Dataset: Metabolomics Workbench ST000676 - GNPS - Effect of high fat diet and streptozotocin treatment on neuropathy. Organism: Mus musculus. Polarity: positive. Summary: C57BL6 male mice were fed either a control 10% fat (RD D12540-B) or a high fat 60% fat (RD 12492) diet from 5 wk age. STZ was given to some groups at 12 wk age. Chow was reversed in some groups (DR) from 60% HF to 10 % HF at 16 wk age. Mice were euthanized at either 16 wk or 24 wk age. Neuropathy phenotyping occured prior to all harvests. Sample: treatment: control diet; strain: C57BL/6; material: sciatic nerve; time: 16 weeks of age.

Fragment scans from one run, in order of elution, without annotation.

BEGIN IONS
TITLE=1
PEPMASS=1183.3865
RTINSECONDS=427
289.1497 7
588.3054 3
614.3275 4
803.4037 3
831.0272 3
887.5753 5
937.1096 7
993.6451 8
1014.5646 4
1050.1949 8
1087.3354 10
1120.3562 37
1120.6915 10
1123.7266 8
1139.3730 6
1173.2587 13
1177.7101 11
1183.3790 100
END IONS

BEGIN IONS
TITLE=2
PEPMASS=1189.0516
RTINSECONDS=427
289.1473 5
614.3239 3
902.4641 3
937.1044 5
993.6403 6
1050.1926 5
1087.3364 8
1120.3586 31
1120.6981 7
1123.7189 5
1139.3749 4
1139.7008 3
1173.2522 8
1177.7159 9
1183.3813 100
1183.7152 29
1184.0568 4
1189.0638 10
END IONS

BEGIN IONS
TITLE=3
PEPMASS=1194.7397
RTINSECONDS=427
289.1489 6
937.1042 4
994.1562 5
1050.1724 5
1087.3324 9
1120.3635 35
1120.6764 4
1120.7136 7
1123.7419 4
1139.3661 4
1173.2537 8
1177.7106 7
1183.3884 100
1183.7192 38
1184.0488 4
1189.0604 15
1189.3966 6
1194.7260 13
END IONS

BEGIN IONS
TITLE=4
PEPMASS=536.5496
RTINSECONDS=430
252.2692 5
253.2746 9
254.2743 4
264.2670 51
265.2705 100
266.2739 40
271.2793 2
282.2781 8
283.2843 12
284.2840 8
506.5250 4
518.5193 20
534.8280 2
END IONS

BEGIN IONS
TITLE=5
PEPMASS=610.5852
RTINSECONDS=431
59.0628 13
252.2703 5
264.2676 24
282.2827 3
534.5194 3
562.5543 6
574.5543 21
575.4921 4
592.5654 78
610.5871 100
END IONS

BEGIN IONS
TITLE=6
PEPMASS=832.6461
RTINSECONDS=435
184.0730 11
264.2684 3
647.5958 5
652.6038 6
670.6081 2
774.5974 100
814.6555 15
832.6578 50
END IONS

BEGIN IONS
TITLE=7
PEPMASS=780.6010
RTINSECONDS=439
262.2515 2
264.2691 1
290.2853 1
388.2883 1
389.3037 5
390.3066 11
391.3019 10
392.2844 2
514.3260 1
588.5687 1
600.5687 8
602.5846 2
618.5828 2
637.5515 1
638.5612 2
639.5642 26
762.5749 1
780.5900 100
END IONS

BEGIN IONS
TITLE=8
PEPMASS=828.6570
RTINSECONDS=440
184.0732 10
630.6033 4
648.6129 10
665.6390 4
666.6221 10
728.5558 4
729.5387 3
729.5773 3
767.5238 3
768.1678 2
768.5040 15
768.5361 4
768.5723 2
770.6058 100
809.6585 3
810.6665 17
810.7050 2
828.6564 76
END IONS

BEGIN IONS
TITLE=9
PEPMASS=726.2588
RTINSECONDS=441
335.2608 11
337.2861 6
339.2740 11
339.2946 100
388.2733 47
390.2595 10
390.2779 33
420.3279 11
585.5371 4
611.5245 9
726.2629 14
END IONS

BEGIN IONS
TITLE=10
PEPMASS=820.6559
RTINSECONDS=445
184.0724 22
622.5888 2
634.5869 2
635.5881 10
640.6022 6
679.5658 5
762.5959 100
802.6565 15
END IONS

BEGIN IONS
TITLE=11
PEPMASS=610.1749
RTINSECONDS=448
147.0646 2
147.0742 1
221.0834 13
265.0239 2
266.9997 14
281.0383 2
281.0540 10
311.2650 2
339.2730 2
339.2907 1
355.0706 50
400.9881 7
415.0209 4
415.0406 5
489.0408 3
575.4951 8
608.2504 3
610.1794 100
END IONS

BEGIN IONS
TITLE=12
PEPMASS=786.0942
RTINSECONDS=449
124.9989 3
184.0727 100
185.0733 2
264.2659 4
588.5687 11
605.6014 2
606.5757 13
623.6196 2
767.6428 7
768.6309 44
END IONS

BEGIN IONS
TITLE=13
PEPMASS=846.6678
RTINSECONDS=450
184.0725 10
661.6095 80
788.6133 100
END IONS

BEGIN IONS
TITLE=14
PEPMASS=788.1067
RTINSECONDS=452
124.9990 4
184.0725 100
524.3705 3
769.6349 2
786.0999 10
END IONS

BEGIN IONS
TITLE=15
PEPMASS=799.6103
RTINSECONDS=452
184.0727 100
262.2524 4
263.2552 2
600.5718 2
601.5736 9
602.5861 5
618.5778 3
619.5854 16
658.5764 4
764.6432 14
781.6363 50
782.6505 11
788.6109 15
END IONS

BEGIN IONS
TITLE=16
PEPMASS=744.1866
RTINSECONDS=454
184.0708 23
308.2894 7
339.2862 46
340.2921 46
341.2902 9
353.3060 19
354.3101 28
355.3122 7
391.2671 6
392.2758 4
404.2873 17
404.3064 11
405.2968 26
601.5426 6
602.5561 13
603.5328 100
628.5174 13
726.5765 5
END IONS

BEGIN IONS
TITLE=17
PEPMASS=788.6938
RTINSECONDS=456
86.0978 3
124.9999 8
184.0726 100
184.9619 4
185.0745 5
504.3425 3
524.3688 7
603.5325 3
605.5458 3
786.1024 18
END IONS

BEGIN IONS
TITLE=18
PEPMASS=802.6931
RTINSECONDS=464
184.0731 12
264.2679 7
265.2714 7
339.2895 4
341.3045 4
592.5897 5
602.5836 4
603.5885 9
604.5925 25
605.5474 11
606.6074 3
620.5935 5
621.5976 11
622.6026 31
623.5590 3
640.6172 6
783.6513 3
784.6547 100
END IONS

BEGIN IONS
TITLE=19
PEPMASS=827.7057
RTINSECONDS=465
264.2678 9
265.2711 6
617.6030 7
628.5984 7
629.6039 33
631.6183 4
646.6106 8
647.6144 41
665.6233 6
809.6660 100
810.6771 2
END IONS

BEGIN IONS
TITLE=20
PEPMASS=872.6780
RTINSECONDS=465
184.0728 7
687.6259 100
814.6324 49
END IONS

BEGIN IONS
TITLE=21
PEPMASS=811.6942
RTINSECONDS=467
184.0732 20
264.2683 13
265.2713 8
612.6064 2
613.6094 11
630.6191 9
631.6210 47
648.6265 4
649.6307 24
793.6747 100
END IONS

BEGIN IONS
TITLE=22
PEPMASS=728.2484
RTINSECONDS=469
245.2236 3
337.2726 10
339.2889 100
390.2756 44
392.3083 4
462.2731 2
462.2932 11
587.5375 32
710.5507 8
END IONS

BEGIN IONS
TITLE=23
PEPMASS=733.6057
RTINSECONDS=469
295.3188 4
308.2980 5
309.3036 5
339.2878 48
340.2923 100
341.2953 95
342.2986 39
392.2909 24
393.2957 51
394.2957 53
395.3009 27
463.3006 4
464.3007 7
465.3039 4
590.5572 11
591.5641 14
592.5668 77
715.5723 9
END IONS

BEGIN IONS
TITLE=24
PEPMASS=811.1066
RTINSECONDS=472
252.2677 3
264.2683 33
282.2781 4
600.6082 3
612.6057 18
614.6189 3
630.6172 53
631.6188 6
648.6257 8
792.6693 100
793.6724 17
END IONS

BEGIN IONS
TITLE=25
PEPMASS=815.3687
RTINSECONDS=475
124.9997 3
184.0733 100
185.0761 23
186.0777 6
796.6766 5
797.6758 7
813.0869 3
END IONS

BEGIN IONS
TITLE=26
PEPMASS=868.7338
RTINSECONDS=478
59.0631 3
184.0724 1
264.2690 2
612.6054 2
630.6165 11
648.6263 2
792.6694 25
810.6776 8
865.9618 1
868.7307 100
END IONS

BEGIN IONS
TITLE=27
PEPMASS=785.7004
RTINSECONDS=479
184.0733 3
264.2682 13
265.2708 9
587.5935 10
604.6045 6
605.6050 35
623.6155 6
767.6579 100
END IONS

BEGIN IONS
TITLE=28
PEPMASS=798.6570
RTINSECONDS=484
264.2677 20
282.2784 2
600.6037 10
618.6176 51
636.6317 12
780.6719 100
END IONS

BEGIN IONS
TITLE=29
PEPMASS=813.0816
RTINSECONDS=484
184.0731 4
266.2834 3
284.2950 7
302.3046 2
614.6223 5
632.6326 72
633.6351 4
650.6425 100
651.6496 7
794.6762 10
END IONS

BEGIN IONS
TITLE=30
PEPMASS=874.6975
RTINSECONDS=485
184.0726 8
689.6419 33
816.6472 100
END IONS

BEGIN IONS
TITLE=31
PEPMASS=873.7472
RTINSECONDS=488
184.0726 17
687.6242 6
688.6296 64
815.6964 100
816.6365 2
END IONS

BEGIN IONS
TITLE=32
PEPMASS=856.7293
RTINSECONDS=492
264.2674 2
339.2882 3
395.3518 3
423.3776 1
600.6039 1
618.6168 6
657.6433 2
658.6383 7
659.5978 8
674.6376 2
675.6379 3
676.6536 9
677.6124 3
694.6650 4
780.6644 16
798.6685 4
838.7041 31
856.7301 100
END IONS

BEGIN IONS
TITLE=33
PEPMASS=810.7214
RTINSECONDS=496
252.2683 7
264.2686 36
282.2788 4
366.3735 3
384.3838 7
618.6164 20
630.6167 100
632.6326 24
648.6285 47
792.6697 9
808.0941 4
END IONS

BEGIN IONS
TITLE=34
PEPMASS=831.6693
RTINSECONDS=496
184.0731 4
264.2688 4
265.2713 5
266.2751 2
621.6246 2
630.6201 2
631.6201 8
632.6213 12
633.6271 17
649.6306 7
650.6324 10
651.6384 23
669.6476 4
811.6818 4
812.6921 4
813.6901 100
END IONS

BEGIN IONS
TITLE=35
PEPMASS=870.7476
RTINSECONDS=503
59.0631 4
184.0726 3
264.2679 4
614.6205 5
632.6318 18
650.6432 3
794.6852 40
812.6948 14
867.9706 2
870.7440 100
END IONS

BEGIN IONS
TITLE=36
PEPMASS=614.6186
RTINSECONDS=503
264.2678 69
313.2755 9
327.2908 4
341.3027 11
368.3844 2
579.5349 29
597.5602 2
614.6213 100
END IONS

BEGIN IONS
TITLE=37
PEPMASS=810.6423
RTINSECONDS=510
184.0721 1
264.2687 3
390.2771 1
391.3192 1
392.2920 6
419.3505 15
421.3669 1
423.3794 1
542.3604 1
612.6055 1
627.5282 2
630.6159 6
648.6281 2
669.6157 6
751.5208 3
792.6633 14
810.6302 100
END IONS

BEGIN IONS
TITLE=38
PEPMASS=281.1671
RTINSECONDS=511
121.0254 4
122.0344 4
123.0330 3
149.0235 57
150.0262 72
151.0280 100
205.0841 3
206.0877 6
207.0911 17
281.1647 19
END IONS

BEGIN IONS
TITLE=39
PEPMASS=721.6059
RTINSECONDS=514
59.0641 15
184.0712 9
184.0799 6
283.2873 10
313.2687 6
339.2857 20
340.2995 7
341.3035 3
580.5179 2
580.5400 4
606.5505 100
623.5024 4
703.6903 5
704.5386 2
END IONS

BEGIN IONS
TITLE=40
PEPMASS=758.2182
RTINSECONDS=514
147.0637 2
184.0759 1
221.0832 2
267.0107 1
281.0506 13
339.2753 1
339.2935 1
341.0146 6
355.0685 4
367.3162 1
369.3344 1
415.0255 2
415.0437 2
420.3181 2
429.0884 7
503.1120 10
617.5800 1
758.2191 100
END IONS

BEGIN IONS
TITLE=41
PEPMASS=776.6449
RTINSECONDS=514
184.0735 12
185.0738 1
294.3190 1
308.2863 1
385.2637 1
385.2801 3
387.3018 1
392.2963 2
591.5178 2
591.5607 1
603.5308 1
635.5394 2
635.5906 2
635.6102 1
661.6121 7
759.6017 1
776.6432 100
END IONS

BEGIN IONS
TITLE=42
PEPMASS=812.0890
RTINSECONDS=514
184.0717 37
264.2690 33
265.2728 16
420.3537 12
613.6190 5
614.6529 5
628.5417 5
630.6127 12
631.6068 18
631.6382 28
632.6332 40
649.6078 6
649.6740 5
650.6420 9
793.6649 65
793.6985 24
794.6418 4
794.6904 100
END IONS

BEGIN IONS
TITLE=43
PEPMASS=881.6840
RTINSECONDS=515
184.0710 9
185.0760 1
740.6268 1
740.6586 1
822.5855 1
833.6044 1
866.7021 1
868.6436 1
869.6866 3
870.6456 1
870.6926 20
870.7490 1
878.9047 1
881.6729 100
END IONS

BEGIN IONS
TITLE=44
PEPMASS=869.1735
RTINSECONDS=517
146.9831 5
184.0733 64
663.6163 9
683.5853 7
684.6047 12
685.5945 24
709.6078 9
807.5834 7
808.5886 15
809.5866 29
833.5908 6
833.6206 6
834.6041 8
844.6721 80
845.6816 70
866.6583 100
867.6659 86
869.1733 65
END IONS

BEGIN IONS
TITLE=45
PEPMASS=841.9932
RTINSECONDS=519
184.0731 100
658.6393 5
661.6677 33
678.6700 6
679.6742 52
782.5657 4
782.6267 11
815.7007 4
816.6777 3
816.7061 3
823.7141 9
837.6869 7
838.6753 4
838.7034 3
839.6917 6
END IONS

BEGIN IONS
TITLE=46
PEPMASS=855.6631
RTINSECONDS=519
184.0728 13
683.5790 2
683.5970 3
713.6400 3
714.6434 36
796.5872 3
807.5823 7
840.6993 2
844.6780 94
845.6776 4
855.6672 100
END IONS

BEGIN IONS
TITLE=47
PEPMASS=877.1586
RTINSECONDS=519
184.0705 5
504.3370 5
504.3549 4
588.4243 3
687.6300 3
691.6480 10
691.6913 2
693.9949 3
706.9897 3
817.7174 4
818.6622 19
818.7342 7
819.6845 2
824.5307 2
845.6743 2
870.6688 2
871.7020 11
877.1607 100
END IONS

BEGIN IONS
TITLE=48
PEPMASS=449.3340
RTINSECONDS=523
59.0631 100
336.1841 18
428.3457 6
449.3309 26
END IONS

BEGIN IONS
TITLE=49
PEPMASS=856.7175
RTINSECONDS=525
184.0728 30
264.2677 8
646.6519 4
658.6476 27
660.6637 3
676.6583 35
694.6683 8
715.6398 4
791.5471 2
807.5912 2
808.5839 3
838.7122 100
844.6820 12
845.6819 18
846.6861 10
END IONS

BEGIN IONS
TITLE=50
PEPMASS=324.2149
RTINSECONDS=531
101.0541 4
113.0661 6
149.0233 100
205.0883 42
279.1565 84
289.1967 2
307.2502 10
END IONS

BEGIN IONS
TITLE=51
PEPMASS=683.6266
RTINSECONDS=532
383.3126 29
384.3185 41
409.3296 54
410.3338 79
411.3515 5
412.3513 8
549.4824 4
550.4880 18
577.5176 12
578.5208 100
END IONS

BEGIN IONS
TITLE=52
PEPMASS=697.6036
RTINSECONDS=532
59.0609 12
599.4877 36
679.6649 14
697.6069 100
END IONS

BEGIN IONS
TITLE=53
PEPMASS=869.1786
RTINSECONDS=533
146.9854 12
184.0711 62
683.5912 23
685.5959 13
807.6132 11
808.5935 17
809.6069 26
810.5974 17
833.5989 24
834.5944 17
844.6722 71
844.7066 17
845.6844 93
866.6553 100
866.7286 12
867.6404 19
867.6691 68
869.1691 87
END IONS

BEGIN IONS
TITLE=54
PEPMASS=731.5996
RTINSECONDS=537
184.0743 55
294.3178 8
307.2919 5
308.3033 4
339.2894 100
340.2949 98
392.2862 44
393.2950 54
463.3075 5
590.5567 51
713.5439 6
713.5969 10
729.2743 7
END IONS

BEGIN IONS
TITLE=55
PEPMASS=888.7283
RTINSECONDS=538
571.4583 2
571.4817 2
573.4821 4
575.5051 2
589.4659 1
599.4908 1
599.5117 2
601.5240 1
689.6382 30
691.6481 2
703.6589 5
709.6770 1
830.6622 25
853.7217 18
858.6969 1
871.7410 3
885.8348 1
888.7166 100
END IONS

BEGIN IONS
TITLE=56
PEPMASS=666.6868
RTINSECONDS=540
59.0639 9
311.2874 3
551.4847 5
553.3342 1
648.5918 3
648.6304 5
649.5327 2
666.6828 100
END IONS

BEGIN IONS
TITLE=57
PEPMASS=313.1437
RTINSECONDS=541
59.0652 3
91.0558 77
121.0296 4
149.0233 100
205.0815 25
239.0838 3
263.2479 4
313.1475 28
END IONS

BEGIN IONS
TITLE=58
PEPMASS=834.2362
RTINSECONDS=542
184.0725 26
186.0746 2
221.0829 2
281.0437 5
283.0496 3
355.0640 7
356.0711 6
357.0703 4
430.0904 2
690.6424 8
690.6703 2
691.6434 14
692.6497 56
692.7010 3
693.6640 7
747.4927 3
815.6984 3
834.2338 100
END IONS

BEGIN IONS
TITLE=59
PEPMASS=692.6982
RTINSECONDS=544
59.0648 4
184.0837 3
413.2675 8
414.2715 9
577.5188 100
675.4919 8
692.6937 36
END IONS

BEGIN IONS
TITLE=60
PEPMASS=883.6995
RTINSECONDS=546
184.0729 8
711.6244 5
835.6111 12
872.7098 100
873.7151 4
883.6970 27
END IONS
